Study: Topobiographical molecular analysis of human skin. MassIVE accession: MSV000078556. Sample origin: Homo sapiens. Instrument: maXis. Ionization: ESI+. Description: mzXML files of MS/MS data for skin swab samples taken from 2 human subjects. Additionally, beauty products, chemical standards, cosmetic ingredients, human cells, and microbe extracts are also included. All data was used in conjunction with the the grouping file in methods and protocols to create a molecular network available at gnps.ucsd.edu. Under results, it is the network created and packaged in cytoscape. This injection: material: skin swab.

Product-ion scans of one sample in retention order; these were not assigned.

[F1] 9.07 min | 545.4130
strong (>30%): 545.416
medium (5-30%): 538.361 337.102 261.143 136.114
weak (<5%): 543.412 543.361 513.662 394.355 365.136 308.737 290.182 271.143 270.181 268.302 260.159 223.161 221.148 186.134 179.940 107.083

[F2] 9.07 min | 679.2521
strong (>30%): 365.134 337.104
medium (5-30%): 663.449 495.268 439.201 366.138 338.107 283.264

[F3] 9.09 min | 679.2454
strong (>30%): 365.134 337.103
medium (5-30%): 663.454 366.138 338.106 283.259

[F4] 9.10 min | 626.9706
strong (>30%): 626.977 173.152
medium (5-30%): 625.453 472.863 411.361 405.324 357.286 356.787 327.761 301.210 298.739 291.215 289.237 269.720 233.173 232.197 231.198 175.132 174.156 117.091 116.114 115.111

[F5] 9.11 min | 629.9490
strong (>30%): 629.951 627.979 627.478 626.975 283.260 173.154 115.110
medium (5-30%): 412.365 411.363 330.237 299.244 298.739 289.238 272.194 269.717 233.175 231.192 214.155 175.131 174.156 159.132 117.090

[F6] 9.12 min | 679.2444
strong (>30%): 365.135 337.104
medium (5-30%): 366.138 338.107
weak (<5%): 367.140

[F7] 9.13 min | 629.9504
strong (>30%): 627.979 627.472 626.970 330.238 327.759 231.193 173.153 115.113
medium (5-30%): 629.951 626.781 609.565 411.366 356.786 299.240 289.234 283.261 270.222 269.718 243.176 233.174 174.155 117.090

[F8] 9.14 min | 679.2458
strong (>30%): 365.135 337.104
medium (5-30%): 366.137 338.107
weak (<5%): 283.261

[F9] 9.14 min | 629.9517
strong (>30%): 629.951 627.978 627.477 626.975 626.481 336.765 298.740 283.263 233.176 231.192 173.152
medium (5-30%): 411.361 394.801 327.759 301.221 289.226 272.193 270.726 269.719 243.174 214.153 115.111

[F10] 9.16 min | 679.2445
strong (>30%): 365.135 337.104
medium (5-30%): 366.139 338.106

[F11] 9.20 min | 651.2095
strong (>30%): 337.103
medium (5-30%): 365.134 361.234 338.108
weak (<5%): 339.116

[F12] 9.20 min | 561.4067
strong (>30%): 561.412
medium (5-30%): 559.400 558.567 546.515 523.411 505.284 479.383 458.767 395.730 338.095 337.098 293.170 291.192 282.138 253.212 244.161 239.243 216.938 147.125 111.119 105.069 95.087

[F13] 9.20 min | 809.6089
strong (>30%): 809.611 366.132 365.134 283.263
medium (5-30%): 807.751 807.651 807.594 807.557 806.752 806.656 806.578 805.681 765.438 453.349 339.108 337.095 284.264 227.125 219.181 173.152 153.122 117.090

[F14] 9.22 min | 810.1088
strong (>30%): 810.114 365.135 283.261
medium (5-30%): 807.561 806.565 557.412 429.286 412.297 367.147 366.142 337.104 284.265 278.216 270.217 233.172 233.075 203.165 199.167 173.151 157.121 117.089 115.114

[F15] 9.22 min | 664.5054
strong (>30%): 664.505 365.136
medium (5-30%): 662.496 662.450 662.217 661.854 661.523 661.481 395.371 367.168 347.926 337.101 325.198 321.244 321.110 305.210 283.260 246.137 173.152 116.120 110.105 109.101

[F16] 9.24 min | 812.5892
strong (>30%): 812.596 810.618 810.114 809.612 365.134
medium (5-30%): 811.052 810.527 808.685 371.244 367.135 366.136 327.252 284.270 283.263 269.723 233.173 231.192 228.148 173.151 117.116 117.090 115.109

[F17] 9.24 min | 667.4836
strong (>30%): 667.488 665.513 665.007 664.509
medium (5-30%): 665.391 658.974 657.000 656.507 655.999 445.317 369.251 366.136 365.131 353.073 325.193 301.216 298.733 291.231 283.259 269.717 173.152 115.111

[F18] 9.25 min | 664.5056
strong (>30%): 664.510
medium (5-30%): 661.524 658.481 656.491 655.996 365.136 283.264 269.724 231.194 173.151 117.090
weak (<5%): 662.492 661.465 658.961 551.315 389.248 371.235 347.273 337.104 267.158 174.158 115.113

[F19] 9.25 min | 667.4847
strong (>30%): 667.490 665.514 665.009 664.510
medium (5-30%): 665.622 665.373 664.395 663.556 659.461 656.995 656.500 655.998 365.132 355.078 353.077 332.222 325.193 298.740 231.196 173.155 117.092 115.111

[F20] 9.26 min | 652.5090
strong (>30%): 337.104
medium (5-30%): 379.244 361.236 339.109 338.107
weak (<5%): 652.519 650.541 297.166 269.716

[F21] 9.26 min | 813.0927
strong (>30%): 813.091 810.618 810.114 809.613 365.134
medium (5-30%): 811.125 810.875 810.390 809.528 804.068 801.594 543.382 473.358 429.280 366.137 337.103 311.216 231.197 173.153 135.001 117.089 115.112

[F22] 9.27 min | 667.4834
strong (>30%): 667.490 665.512 665.015 664.511
medium (5-30%): 658.469 656.999 656.500 655.995 365.137 231.193 173.154 117.090 115.111
weak (<5%): 175.133

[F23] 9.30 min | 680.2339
strong (>30%): 365.135 337.104
medium (5-30%): 367.142 366.139 338.106

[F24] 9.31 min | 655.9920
strong (>30%): 655.995 338.106 173.153
medium (5-30%): 653.523 414.818 402.234 401.230 385.805 379.250 347.282 339.111 337.105 327.761 309.276 298.740 272.199 269.718 233.178 231.196 174.156 117.091 115.111

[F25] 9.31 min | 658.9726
strong (>30%): 656.996 656.497 655.993 231.196 173.153
medium (5-30%): 658.976 429.279 405.329 401.228 365.134 327.765 309.277 301.216 298.741 283.256 272.199 269.717 243.177 233.174 214.154 174.154 115.111

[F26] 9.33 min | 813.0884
strong (>30%): 813.096 810.617 810.115 809.614 365.135
medium (5-30%): 811.117 499.344 366.137 337.104 289.238 284.265 231.193 175.131 173.153 117.091 115.109
weak (<5%): 802.611 109.100

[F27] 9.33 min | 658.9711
strong (>30%): 658.975 657.001 656.494 655.995 309.277 298.739 269.720 233.172 174.157 173.153 117.090
medium (5-30%): 402.228 401.225 385.802 359.263 327.759 301.216 289.238 272.198 243.174 234.175 214.151

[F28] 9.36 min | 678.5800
strong (>30%): 365.136 337.105
medium (5-30%): 678.589 366.138 338.108 283.259
weak (<5%): 367.143 361.234

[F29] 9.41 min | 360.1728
strong (>30%): 163.075 105.033
medium (5-30%): 164.077

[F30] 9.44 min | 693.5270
strong (>30%): 693.533 381.109
medium (5-30%): 691.515 691.042 690.529 685.031 679.516 365.128 357.337 353.294 353.074 309.274 283.263 272.195 255.231 233.178 231.191 200.869 173.151 121.065 117.090 115.109

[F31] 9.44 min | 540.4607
strong (>30%): 211.131
medium (5-30%): 538.435 522.486 505.440 504.469 366.136 305.946 299.305 290.243 282.281 250.253 228.160 212.134 193.120 176.114 175.111 157.101 133.101 117.069 105.039 101.063 99.043

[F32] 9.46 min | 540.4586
strong (>30%): 211.132
medium (5-30%): 537.545 523.489 522.483 337.106 283.286 250.255 213.136 212.134 194.124 193.121 157.104 133.099 113.060 99.043
weak (<5%): 538.428 492.493 315.301 305.129 147.116 126.057 95.065

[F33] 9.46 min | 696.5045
strong (>30%): 696.512 694.532 694.029 693.530
medium (5-30%): 692.499 687.985 687.493 685.521 685.019 543.391 389.262 381.109 369.272 366.142 353.081 327.756 283.256 281.248 233.173 231.192 173.155 115.111

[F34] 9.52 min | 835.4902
strong (>30%): 337.102
medium (5-30%): 833.661 338.107 309.280
weak (<5%): 832.595

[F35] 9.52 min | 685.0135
strong (>30%): 685.019 521.377 401.233 366.133 173.151 115.112
medium (5-30%): 683.483 682.517 682.254 681.183 368.147 367.140 365.132 327.758 301.218 298.737 291.214 270.219 269.723 243.172 233.177 231.195

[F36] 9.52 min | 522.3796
strong (>30%): 522.382
medium (5-30%): 416.270 378.279 377.267 366.124 358.291 355.281 349.237 328.256 327.254 287.178 268.895 243.093 137.092
weak (<5%): 485.289 356.286 349.295 335.267 228.231 155.154 135.000 115.073

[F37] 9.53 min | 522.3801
strong (>30%): 522.383
medium (5-30%): 377.267 372.260 364.354 356.282 355.285 327.250 205.160 177.089
weak (<5%): 507.401 489.350 483.366 478.321 384.222 365.133 285.275 285.188 226.960 205.109 135.003 129.989 105.035

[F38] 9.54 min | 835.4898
strong (>30%): 337.104
medium (5-30%): 833.643 831.598 338.106 309.274
weak (<5%): 832.621

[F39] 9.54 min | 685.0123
strong (>30%): 685.015 365.133 298.739 269.717 231.194 173.153
medium (5-30%): 683.473 617.441 403.248 401.224 367.150 366.137 357.281 356.772 321.249 309.279 233.175 232.198 212.176 133.083 117.088 115.111

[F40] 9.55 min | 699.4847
strong (>30%): 697.233 696.731 696.230
medium (5-30%): 697.738 309.378
weak (<5%): 173.207

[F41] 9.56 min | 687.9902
strong (>30%): 686.235 685.738 685.236 173.207
medium (5-30%): 685.608 385.914 345.319 327.866 327.357 299.339 298.837 270.305 269.803 241.277 240.774 233.245 232.266 174.212 159.184 117.129 115.148 109.135

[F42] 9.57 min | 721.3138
strong (>30%): 381.230 307.361 283.349 177.146
medium (5-30%): 719.763 718.850 718.253 717.760 683.791 393.357 365.249 346.017 341.042 338.220 284.356 270.303 231.272 215.203 213.233 173.212 149.181 99.114

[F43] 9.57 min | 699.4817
strong (>30%): 697.234 696.732 696.230
medium (5-30%): 697.731 173.208 115.147

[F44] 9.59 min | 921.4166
strong (>30%): 921.423 919.663 677.984 657.967 599.278 545.238 339.937 321.922 309.276 269.714 247.932
medium (5-30%): 789.995 577.303 456.937 454.962 453.942 433.941 342.919 319.192 277.180 122.084 95.057

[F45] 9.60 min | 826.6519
strong (>30%): 826.659 171.136
medium (5-30%): 824.629 823.634 630.543 514.392 513.392 365.132 337.103 323.293 307.260 307.087 265.153 233.173 231.193 203.186 173.153 172.138 133.088 127.142 117.090 115.112

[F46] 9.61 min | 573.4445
strong (>30%): 573.447 365.134 337.104
medium (5-30%): 571.410 554.448 553.420 426.875 403.966 366.136 341.278 338.109 333.206 309.282 287.229 261.110 239.163 156.051 151.072 141.111 137.127 128.072 95.044

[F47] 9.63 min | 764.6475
strong (>30%): 764.653 283.264
medium (5-30%): 762.649 762.539 761.591 761.544 761.115 760.633 760.573 337.103 311.292 309.276 307.263 284.262 252.162 241.144 213.176 213.127 199.170 163.078 121.102 95.090

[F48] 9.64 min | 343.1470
strong (>30%): 163.075 105.033
medium (5-30%): 309.204 291.194 209.156 164.079
weak (<5%): 340.380 221.116 105.874

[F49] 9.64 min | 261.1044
strong (>30%): 259.116 259.095 243.130 225.161 223.128 208.150 193.884 169.102 153.098 139.076 126.097 123.945 113.054

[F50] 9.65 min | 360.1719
strong (>30%): 163.075 105.033
medium (5-30%): 164.078

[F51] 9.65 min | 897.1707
strong (>30%): 897.178 173.153
medium (5-30%): 895.534 895.308 894.676 893.678 892.684 837.550 612.467 607.954 585.450 559.446 365.133 347.273 283.263 229.107 195.140 175.129 174.157 135.100 115.110 95.046

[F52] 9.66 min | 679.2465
strong (>30%): 365.135 337.104
medium (5-30%): 366.139 338.107
weak (<5%): 283.258

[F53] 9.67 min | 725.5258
strong (>30%): 725.535 723.561 723.052 722.549
medium (5-30%): 723.698 722.643 722.481 722.322 722.041 721.644 721.318 411.362 381.107 365.136 338.110 337.109 287.230 284.266 233.177 175.130 173.154 117.091

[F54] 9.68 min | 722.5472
strong (>30%): 722.554
medium (5-30%): 720.637 720.558 719.623 717.039 716.510 714.041 381.107 337.105 307.264 284.270 283.262 281.253 231.197 199.174 175.136 173.152 117.089
weak (<5%): 719.533 718.486 382.115 283.874

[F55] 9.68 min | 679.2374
strong (>30%): 365.135 337.104
medium (5-30%): 366.138 338.107
weak (<5%): 367.140

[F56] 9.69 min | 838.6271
strong (>30%): 838.636
medium (5-30%): 837.126 836.826 836.701 836.633 836.560 835.701 835.638 834.710 397.340 366.133 365.140 311.294 309.275 269.238 231.195 228.202 227.199 173.153 117.092 115.111 113.128

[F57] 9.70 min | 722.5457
strong (>30%): 722.551
medium (5-30%): 720.632 720.624 720.555 714.539 714.042 381.108 311.296 284.266 283.262 173.154 115.111
weak (<5%): 719.607 719.533 382.115 365.135 347.288 289.234 249.207 243.193 199.170 117.091

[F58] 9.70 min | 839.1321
strong (>30%): 839.134
medium (5-30%): 837.138 836.732 836.691 835.703 835.614 680.623 662.617 371.234 365.141 310.282 309.280 233.177 231.193 227.199 175.133 173.155 117.090 115.110
weak (<5%): 265.250 174.163 173.180

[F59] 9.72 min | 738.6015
strong (>30%): 738.607 735.482 171.140
medium (5-30%): 735.999 485.295 473.148 444.340 397.389 365.286 346.844 323.237 289.238 283.255 281.242 275.096 264.858 251.040 241.188 214.157 172.136 155.104 107.967

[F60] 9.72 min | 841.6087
strong (>30%): 841.612 839.642 839.137 838.638 173.153
medium (5-30%): 838.950 838.759 838.556 838.128 833.582 831.141 365.135 337.105 270.256 269.248 231.198 227.200 117.092 115.111
weak (<5%): 837.118 555.381 347.275

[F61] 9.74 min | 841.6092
strong (>30%): 841.617 839.645 839.138 838.637
medium (5-30%): 838.130 837.636 837.547 545.366 371.240 365.147 269.247 233.170 231.194 227.199 175.131 173.154 117.089 115.111
weak (<5%): 839.542 831.085 385.807 272.199

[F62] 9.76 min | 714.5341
strong (>30%): 714.537
medium (5-30%): 712.514 711.568 710.537 385.784 377.193 347.280 328.273 327.761 323.252 309.276 298.742 269.723 249.207 243.177 233.173 231.193 178.094 177.092 173.155 105.031 101.096

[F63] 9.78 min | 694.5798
strong (>30%): 694.583 255.231 171.137
medium (5-30%): 692.995 692.599 692.465 691.006 584.888 463.360 383.120 382.115 381.108 316.245 310.289 298.741 281.240 267.154 173.151 172.139 167.105 153.162 135.115
